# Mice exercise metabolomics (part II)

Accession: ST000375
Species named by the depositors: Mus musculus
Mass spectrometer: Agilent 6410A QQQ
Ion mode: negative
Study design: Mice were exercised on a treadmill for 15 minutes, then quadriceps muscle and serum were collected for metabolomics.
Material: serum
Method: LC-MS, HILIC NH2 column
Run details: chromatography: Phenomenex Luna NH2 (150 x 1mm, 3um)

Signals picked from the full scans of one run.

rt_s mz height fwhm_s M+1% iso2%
1574 261.068 1.7e3 16 - -
1574 196.913 1.3e3 14 - -
1574 257.824 1.2e3 7 - -
1574 116.971 1.1e3 36 - -
1574 199.811 8.9e2 12 - -
1575 155.952 1.9e3 11 - -
1575 196.908 1.4e3 11 - -
1575 156.949 1.4e3 13 - -
1575 339.038 1.1e3 21 - -
1575 193.060 1.1e3 9 - -
1575 290.910 9.0e2 45 - -
1576 285.111 1.5e3 13 - -
1576 191.032 1.1e3 13 - -
1576 171.148 9.3e2 20 - -
1577 337.906 2.2e3 35 - -
1577 310.906 2.1e3 11 - -
1577 259.926 2.0e3 11 - -
1577 260.926 1.6e3 34 - -
1577 248.977 1.3e3 11 - -
1577 274.885 1.0e3 10 - -
1579 234.927 3.1e3 11 15 -
1579 257.932 2.5e3 54 - -
1579 331.924 1.2e3 50 - -
1579 191.025 9.2e2 23 - -
1580 338.906 1.5e3 14 - -
1580 397.872 1.3e3 27 - -
1580 339.040 8.2e2 4 - -
1581 283.271 1.8e3 26 - -
1582 259.931 2.0e3 14 - -
1582 212.939 8.9e2 21 - -
1583 332.920 1.8e3 9 - -
1583 366.896 1.4e3 26 - -
1583 198.961 9.8e2 7 - -
1584 335.911 2.2e3 39 - -
1584 196.911 1.4e3 7 - -
1584 325.024 1.1e3 8 - -
1584 194.942 9.5e2 17 - -
1585 414.886 9.2e2 17 - -
1586 364.894 2.1e3 5 - -
1586 274.891 8.0e2 13 - -
1587 311.914 1.6e3 15 - -
1587 208.077 1.5e3 13 - -
1587 260.927 1.2e3 10 - -
1587 489.277 1.1e3 11 - -
1587 290.908 9.1e2 15 - -
1587 274.882 8.7e2 9 - -
1588 276.938 1.5e3 29 - -
1589 287.922 2.0e3 12 - -
1589 156.950 1.7e3 5 - -
1589 155.957 1.6e3 18 - -
1589 209.073 1.1e3 23 - -
1590 352.865 1.0e3 56 - -
1591 364.897 2.3e3 6 - -
1591 329.929 1.1e3 41 - -
1592 162.849 1.3e3 8 - -
1593 260.924 1.8e3 8 - -
1593 196.914 1.4e3 6 - -
1593 96.978 1.0e3 24 - -
1594 338.905 1.5e3 20 - -
1594 274.887 9.7e2 5 - -
1595 186.978 9.1e2 8 - -
1596 174.066 1.1e3 9 - -
1596 209.070 1.1e3 5 - -
1596 59.018 1.0e3 30 - -
1597 248.977 2.1e3 11 - -
1597 297.828 2.0e3 28 - -
1597 160.847 1.4e3 13 - -
1599 287.922 2.2e3 6 - -
1599 488.285 8.9e2 13 - -
1599 705.997 8.3e2 54 - -
1600 314.914 2.2e3 11 - -
1600 259.927 1.8e3 23 - -
1600 195.818 1.8e3 33 - -
1601 521.991 1.2e3 15 - -
1601 380.916 9.7e2 12 - -
1602 337.906 1.6e3 22 - -
1602 174.069 1.3e3 5 - -
1602 211.940 1.2e3 33 - -
1602 221.852 1.1e3 5 - -
1603 311.916 1.6e3 21 - -
1603 160.852 1.4e3 13 - -
1604 160.849 1.6e3 34 - -
1604 192.078 1.0e3 8 - -
1604 116.969 8.9e2 48 - -
1605 198.962 1.1e3 16 - -
1605 407.286 9.2e2 8 - -
1606 261.068 2.3e3 9 - -
1606 208.081 1.7e3 10 - -
1606 313.918 1.6e3 11 - -
1606 289.917 1.1e3 10 - -
1606 253.025 9.9e2 16 - -
1606 121.037 8.6e2 23 - -
1606 651.358 8.1e2 25 - -
1607 260.928 1.1e3 12 - -
1607 460.242 1.0e3 32 - -
1607 365.895 8.0e2 84 - -
1608 156.953 1.8e3 29 - -
1608 209.073 1.2e3 8 - -
1608 333.806 8.2e2 31 - -
1609 297.831 2.8e3 54 - -
1609 219.854 2.4e3 38 - -
1609 366.893 1.8e3 112 - -
1609 194.915 1.6e3 14 - -
1609 162.846 1.5e3 20 - -
1609 677.366 8.8e2 30 - -
1609 173.085 8.3e2 62 - -
1610 310.911 2.4e3 16 - -
1610 155.954 2.0e3 32 - -
1610 416.276 1.5e3 40 - -
1610 260.925 1.2e3 13 - -
1610 199.811 1.2e3 52 - -
1610 1040.037 8.9e2 84 - -
1610 230.990 8.2e2 15 - -
1611 364.896 3.0e3 28 - -
1611 209.942 2.7e3 26 - -
1611 285.056 1.3e3 46 - -
1611 177.046 1.1e3 33 - -
1611 192.076 1.1e3 16 - -
1611 473.280 1.0e3 16 - -
1612 197.815 1.9e3 18 - -
1612 221.850 1.7e3 26 - -
1612 171.147 1.5e3 13 - -
1612 505.282 1.4e3 49 - -
1612 434.304 9.7e2 12 - -
1612 315.261 9.1e2 7 - -
1613 501.271 1.8e3 41 - -
1613 186.980 1.4e3 29 - -
1613 504.288 1.3e3 21 - -
1613 168.972 8.4e2 25 - -
1614 501.275 1.6e3 19 - -
1614 477.272 1.6e3 35 - -
1614 513.302 1.5e3 27 - -
1614 447.279 1.3e3 58 - -
1614 581.372 1.3e3 32 - -
1614 529.296 1.2e3 50 - -
1614 115.084 1.0e3 14 - -
1615 449.296 1.7e3 43 32 -
1615 280.991 1.1e3 22 - -
1615 531.295 9.5e2 18 - -
1615 394.984 8.5e2 17 - -
1615 236.184 8.2e2 12 - -
1616 503.283 2.9e3 48 - -
1616 174.066 1.8e3 33 - -
1616 299.827 1.8e3 87 - -
1616 444.249 1.4e3 38 - -
1616 661.376 1.3e3 60 - -
1616 663.359 1.2e3 30 - -
1616 313.914 1.1e3 12 - -
1616 423.281 1.0e3 33 - -
1616 335.804 8.8e2 39 - -
1616 326.033 8.5e2 18 - -
1617 261.064 2.6e3 48 - -
1617 287.919 2.5e3 59 - -
1617 285.107 2.2e3 31 - -
1617 461.280 2.2e3 18 - -
1617 199.177 1.8e3 72 - -
1617 394.979 1.2e3 10 - -
1617 486.260 9.3e2 25 - -
1617 275.115 8.9e2 33 - -
1617 445.265 8.3e2 14 - -
1617 502.268 8.2e2 48 - -
1617 197.001 8.1e2 62 - -
1618 314.911 1.5e3 129 - -
1618 330.983 1.5e3 9 - -
1618 380.979 1.5e3 8 - -
1618 470.262 1.5e3 74 - -
1618 335.908 1.4e3 15 - -
1618 444.978 1.4e3 7 - -
1618 253.021 1.3e3 10 - -
1618 446.247 9.7e2 26 - -
1618 545.299 8.7e2 46 - -
1618 365.892 8.2e2 10 - -
1619 635.361 2.0e3 53 41 52
1619 494.976 1.6e3 5 - -
1619 193.060 1.5e3 7 - -
1619 263.065 1.1e3 9 - -
1619 591.342 9.5e2 21 - -
1619 435.285 9.1e2 29 - -
1619 465.291 9.0e2 20 - -
1619 432.269 8.1e2 27 - -
1620 489.285 2.6e3 49 - -
1620 517.277 1.5e3 15 - -
1620 515.286 1.4e3 25 - -
1620 544.972 1.3e3 7 - -
1620 519.281 1.2e3 46 - -
1620 290.915 1.1e3 13 - -
1620 316.068 9.7e2 7 - -
1620 459.310 8.1e2 11 - -
1621 271.165 1.5e3 17 - -
1621 644.967 1.4e3 14 - -
1621 594.967 1.2e3 7 - -
1621 390.261 1.1e3 29 - -
1621 434.297 1.1e3 33 - -
1621 274.888 1.1e3 30 - -
1621 259.825 1.0e3 30 - -
1621 472.259 8.5e2 12 - -
1622 171.146 1.8e3 39 - -
1622 280.994 9.5e2 13 - -
1622 499.286 8.9e2 32 - -
1622 330.085 8.6e2 25 - -
